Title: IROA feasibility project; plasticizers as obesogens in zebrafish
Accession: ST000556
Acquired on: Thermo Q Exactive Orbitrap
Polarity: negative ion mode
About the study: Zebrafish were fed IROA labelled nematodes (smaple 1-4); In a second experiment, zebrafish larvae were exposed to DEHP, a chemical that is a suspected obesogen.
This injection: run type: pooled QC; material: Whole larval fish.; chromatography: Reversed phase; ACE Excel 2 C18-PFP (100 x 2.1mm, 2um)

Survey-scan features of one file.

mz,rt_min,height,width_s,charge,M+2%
191.020,1.85,4.4e8,4,1,2
111.009,1.85,1.2e7,4,-,-
173.009,1.85,4.9e6,4,1,-
87.008,1.85,2.4e6,4,1,-
116.025,1.85,1.5e6,4,-,-
85.029,1.85,1.1e6,4,-,-
619.038,1.85,4.6e5,5,1,-
207.014,1.85,3.4e5,3,-,-
427.009,1.85,2.2e5,7,-,-
130.998,1.85,1.3e5,3,-,-
197.039,1.86,4.4e7,4,1,2
405.027,1.86,5.1e6,5,1,4
391.032,1.86,1.3e6,3,-,-
196.035,1.86,1.1e6,4,-,-
411.048,1.86,9.3e5,5,-,-
390.037,1.86,3.9e5,3,-,-
154.998,1.86,2.6e5,3,-,-
397.052,1.86,2.1e5,3,-,-
191.299,1.86,4.2e5,2,-,-
112.012,1.86,7.0e5,4,-,-
614.022,1.86,1.5e5,4,-,-
176.935,1.87,1.2e5,1,-,-
641.019,1.88,1.1e5,1,-,-
134.036,1.88,1.0e5,3,-,-
190.750,1.88,2.5e5,2,-,-
219.011,1.88,2.2e5,7,-,-
217.015,1.89,1.5e5,4,-,-
118.998,1.89,4.3e5,27,-,-
420.993,1.89,2.1e5,3,1,-
213.002,1.90,2.2e5,4,-,-
259.007,1.90,1.9e5,4,-,-
302.996,1.91,6.8e5,3,1,-
274.972,1.91,1.6e5,3,-,-
89.075,1.91,1.1e5,2,-,-
408.956,1.91,1.2e5,3,-,-
89.075,1.93,1.0e5,1,-,-
89.009,1.94,1.2e5,4,-,-
88.965,1.96,1.2e5,6,-,-
89.075,1.96,1.4e5,2,-,-
100.004,1.98,2.5e5,183,-,-
89.991,1.98,6.1e5,17,-,-
72.992,1.98,1.7e5,7,-,-
72.992,2.01,1.6e5,2,-,-
88.965,2.04,1.1e5,4,-,-
172.940,2.04,1.1e5,285,-,-
88.965,2.06,1.1e5,1,-,-
88.983,2.07,1.9e5,9,-,-
88.965,2.08,1.2e5,3,-,-
89.991,2.09,5.5e5,6,-,-
72.992,2.10,1.6e5,4,-,-
88.966,2.13,1.1e5,3,-,-
89.991,2.15,6.1e5,46,-,-
89.075,2.18,1.0e5,1,-,-
218.946,2.19,1.6e5,307,-,-
146.961,2.20,1.2e5,343,-,-
152.047,2.20,4.0e5,3,-,-
85.004,2.21,2.5e5,40,-,-
72.992,2.21,1.9e5,31,-,-
165.022,2.22,3.6e6,3,1,4
135.012,2.22,1.3e6,3,1,4
96.960,2.22,2.7e5,4,-,-
124.991,2.22,4.2e5,4,-,-
130.087,2.22,2.0e5,3,1,-
255.018,2.22,1.0e5,4,1,-
108.996,2.23,2.5e5,4,-,-
122.976,2.23,1.2e5,4,-,-
88.983,2.23,1.8e5,2,-,-
233.010,2.23,1.1e5,4,-,-
121.033,2.24,3.6e6,3,1,1
117.019,2.24,1.6e5,3,-,-
120.029,2.24,1.2e5,3,-,-
76.039,2.25,1.3e5,3,-,-
88.965,2.25,1.1e5,4,-,-
89.075,2.26,1.0e5,6,-,-
88.983,2.30,2.0e5,3,-,-
88.965,2.32,1.2e5,6,-,-
88.983,2.38,2.1e5,10,-,-
88.899,2.45,1.0e5,1,-,-
89.075,2.45,1.1e5,2,-,-
88.965,2.47,1.1e5,5,-,-
89.009,2.52,1.3e5,23,-,-
89.011,2.53,1.0e5,4,-,-
220.939,2.53,3.1e5,211,-,-
89.075,2.54,1.1e5,1,-,-
88.899,2.54,1.0e5,1,-,-
136.107,2.55,1.3e5,4,-,-
88.965,2.56,1.2e5,7,-,-
89.075,2.67,1.0e5,4,-,-
72.992,2.69,1.6e5,5,-,-
88.983,2.70,2.1e5,11,-,-
88.965,2.73,1.3e5,9,-,-
88.983,2.77,1.8e5,4,-,-
89.075,2.79,1.3e5,2,-,-
88.899,2.80,1.1e5,2,-,-
72.992,2.81,1.6e5,7,-,-
72.992,2.83,1.5e5,4,-,-
89.010,2.87,1.2e5,5,-,-
88.983,2.95,2.1e5,29,-,-
72.992,2.96,1.5e5,5,-,-
89.075,2.96,1.1e5,2,-,-
72.992,2.98,1.4e5,2,-,-
88.965,3.01,1.2e5,12,-,-
89.991,3.02,5.7e5,24,-,-
89.010,3.06,1.2e5,7,-,-
88.965,3.12,1.2e5,4,-,-
89.075,3.13,1.1e5,2,-,-
72.992,3.17,1.5e5,17,-,-
89.075,3.25,1.2e5,2,-,-
88.965,3.33,1.3e5,8,-,-
72.992,3.34,1.4e5,7,-,-
89.010,3.35,1.3e5,5,-,-
254.073,3.40,1.2e5,5,-,-
186.087,3.41,5.7e5,5,1,-
180.066,3.41,2.5e5,5,-,-
72.992,3.43,1.5e5,4,-,-
116.983,3.44,2.2e6,249,-,-
88.966,3.44,1.3e5,6,-,-
88.983,3.44,2.1e5,5,-,-
89.075,3.44,1.0e5,1,-,-
72.992,3.47,1.4e5,5,-,-
89.075,3.51,1.1e5,2,-,-
89.011,3.55,1.1e5,2,-,-
90.992,3.56,2.6e5,9,-,-
72.992,3.56,1.4e5,2,-,-
89.075,3.56,9.9e4,2,-,-
72.992,3.58,1.3e5,1,-,-
89.991,3.58,6.2e5,40,-,-
72.992,3.59,1.3e5,1,-,-
89.075,3.60,1.0e5,2,-,-
90.992,3.62,2.3e5,5,-,-
89.009,3.63,1.3e5,17,-,-
228.959,3.65,1.4e5,227,-,-
72.992,3.67,1.4e5,7,-,-
88.965,3.70,1.2e5,5,-,-
200.965,3.71,1.1e6,275,-,-
156.975,3.71,2.9e5,316,-,-
72.992,3.74,1.5e5,10,-,-
110.970,3.74,5.1e5,278,-,-
142.051,3.75,3.7e5,5,1,-
88.983,3.77,2.0e5,4,-,-
88.964,3.78,1.1e5,1,-,-
89.075,3.86,1.1e5,1,-,-
72.992,3.90,1.3e5,2,-,-
88.965,3.90,1.2e5,7,-,-
89.010,3.94,1.3e5,9,-,-
88.983,3.96,1.9e5,2,-,-
89.991,3.97,6.2e5,3,-,-
72.992,3.97,1.4e5,4,-,-
88.983,4.00,1.8e5,1,-,-
72.992,4.01,1.3e5,1,-,-
89.075,4.03,9.9e4,1,-,-
88.965,4.04,1.2e5,9,-,-
89.075,4.05,1.5e5,2,-,-
88.899,4.05,1.3e5,3,-,-
72.992,4.09,1.4e5,8,-,-
90.992,4.15,2.3e5,34,-,-
72.992,4.15,1.3e5,1,-,-
89.075,4.18,1.2e5,1,-,-
88.899,4.18,9.9e4,1,-,-
72.992,4.19,1.3e5,4,-,-
88.965,4.22,1.4e5,6,-,-
89.991,4.25,6.1e5,19,-,-
88.983,4.25,2.1e5,13,-,-
90.992,4.26,2.4e5,17,-,-
72.992,4.26,1.3e5,2,-,-
88.965,4.28,1.2e5,2,-,-
89.991,4.34,5.9e5,4,-,-
312.942,4.40,1.2e5,236,1,-
89.991,4.43,6.0e5,10,-,-
88.983,4.44,1.9e5,1,-,-
72.992,4.44,1.4e5,11,-,-
89.009,4.44,1.4e5,2,-,-
88.965,4.46,1.4e5,6,-,-
72.992,4.46,1.4e5,2,-,-
89.075,4.47,1.2e5,2,-,-
88.899,4.48,9.9e4,1,-,-
89.010,4.51,1.4e5,10,-,-
88.983,4.52,2.3e5,2,-,-
72.992,4.54,1.3e5,4,-,-
89.075,4.54,1.1e5,1,-,-
89.991,4.57,6.0e5,26,-,-
88.983,4.61,2.1e5,2,-,-
306.926,4.63,3.8e5,250,-,-
88.965,4.63,1.3e5,9,-,-
72.992,4.63,1.4e5,5,-,-
89.075,4.63,1.1e5,1,-,-
90.992,4.68,2.4e5,17,-,-
72.992,4.70,1.4e5,6,-,-
89.010,4.71,1.1e5,8,-,-
89.075,4.71,9.9e4,1,-,-
88.965,4.75,1.3e5,6,-,-
89.075,4.81,1.1e5,3,-,-
72.992,4.81,1.3e5,2,-,-
88.901,4.82,9.8e4,2,-,-
89.010,4.83,1.3e5,8,-,-
88.983,4.84,2.0e5,14,-,-
72.992,4.85,1.3e5,2,-,-
72.992,4.90,1.4e5,2,-,-
89.075,4.91,1.3e5,2,-,-
89.010,4.96,1.2e5,7,-,-
